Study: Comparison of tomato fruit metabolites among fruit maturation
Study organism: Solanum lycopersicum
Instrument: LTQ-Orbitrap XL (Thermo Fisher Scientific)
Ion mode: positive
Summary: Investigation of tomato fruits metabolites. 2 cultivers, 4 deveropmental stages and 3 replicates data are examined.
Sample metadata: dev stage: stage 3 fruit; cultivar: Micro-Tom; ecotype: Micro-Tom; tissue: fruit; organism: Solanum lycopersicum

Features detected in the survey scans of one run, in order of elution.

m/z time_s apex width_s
295.102 1221 2.4e6 14
650.390 1221 1.4e6 11
1269.093 1221 6.4e5 8
592.384 1227 4.4e5 11
659.325 1229 4.5e6 10
1300.617 1229 7.7e5 10
487.166 1229 6.1e5 34
734.352 1232 7.8e5 8
653.325 1233 5.6e6 7
832.469 1235 3.9e6 6
670.416 1235 8.7e5 7
1279.612 1236 1.4e6 8
1288.617 1236 8.9e5 9
636.309 1239 7.1e5 24
1108.554 1240 1.7e6 13
847.407 1240 1.2e6 17
634.395 1240 9.4e5 8
563.294 1240 8.2e5 8
490.353 1240 5.5e5 8
259.081 1240 4.3e5 22
1270.606 1242 5.7e7 15
814.458 1242 4.0e7 22
1271.108 1242 2.6e7 18
652.405 1242 1.0e7 18
295.102 1242 7.6e6 24
457.155 1242 5.5e6 25
141.179 1242 3.9e6 15
325.113 1242 3.4e6 24
141.290 1242 2.9e6 7
141.235 1242 1.8e6 18
645.824 1242 1.6e6 27
163.060 1242 1.3e6 24
141.402 1242 7.8e5 14
1274.618 1242 6.7e5 14
619.208 1242 6.5e5 24
473.754 1242 5.2e5 20
976.511 1243 1.3e6 20
635.807 1243 1.2e6 22
554.780 1243 1.2e6 25
141.346 1243 5.8e5 15
488.759 1243 5.6e5 22
141.291 1246 2.3e6 13
576.389 1246 4.2e5 11
569.786 1246 4.2e5 32
326.116 1247 4.0e5 26
916.490 1249 6.2e5 11
644.320 1250 2.1e7 28
594.400 1250 4.8e6 17
1050.548 1250 1.5e6 14
534.291 1252 1.6e6 21
102.091 1252 9.3e5 65
435.128 1252 8.6e5 11
646.326 1252 4.5e5 27
662.262 1253 4.8e5 33
657.789 1254 4.7e5 31
902.384 1259 9.8e5 10
517.134 1260 3.7e6 11
499.123 1260 1.5e6 11
828.438 1271 1.0e6 10
570.283 1271 9.3e5 10
651.310 1271 8.9e5 10
629.315 1271 5.7e5 11
457.207 1271 4.0e5 13
102.091 1280 8.4e5 9
102.056 1282 1.3e6 7
102.168 1285 1.1e6 6
102.056 1289 4.2e6 9
102.168 1289 2.0e6 7
163.060 1289 1.8e6 6
102.091 1289 8.6e5 12
102.279 1289 5.6e5 6
594.400 1290 2.1e7 12
432.347 1290 5.6e6 12
325.113 1290 4.1e6 12
468.270 1290 4.0e6 13
756.453 1290 2.7e6 13
145.050 1290 8.6e5 17
918.542 1290 5.4e5 11
378.730 1290 4.4e5 13
918.505 1292 6.0e7 15
163.060 1292 1.5e6 9
102.279 1292 6.2e5 5
102.056 1294 3.3e6 5
102.168 1295 1.8e6 11
102.056 1296 2.9e6 9
102.091 1300 8.7e5 11
457.207 1302 8.0e5 12
542.288 1306 1.2e6 10
534.291 1306 4.7e5 12
610.395 1307 1.7e6 10
889.240 1310 7.1e5 10
273.076 1312 1.7e6 12
435.128 1312 1.1e6 14
572.299 1315 1.3e6 10
670.416 1315 9.3e5 10
652.405 1317 5.9e5 28
102.091 1322 8.2e5 21
650.390 1322 6.1e5 12
888.495 1324 6.4e5 12
629.315 1327 5.1e5 10
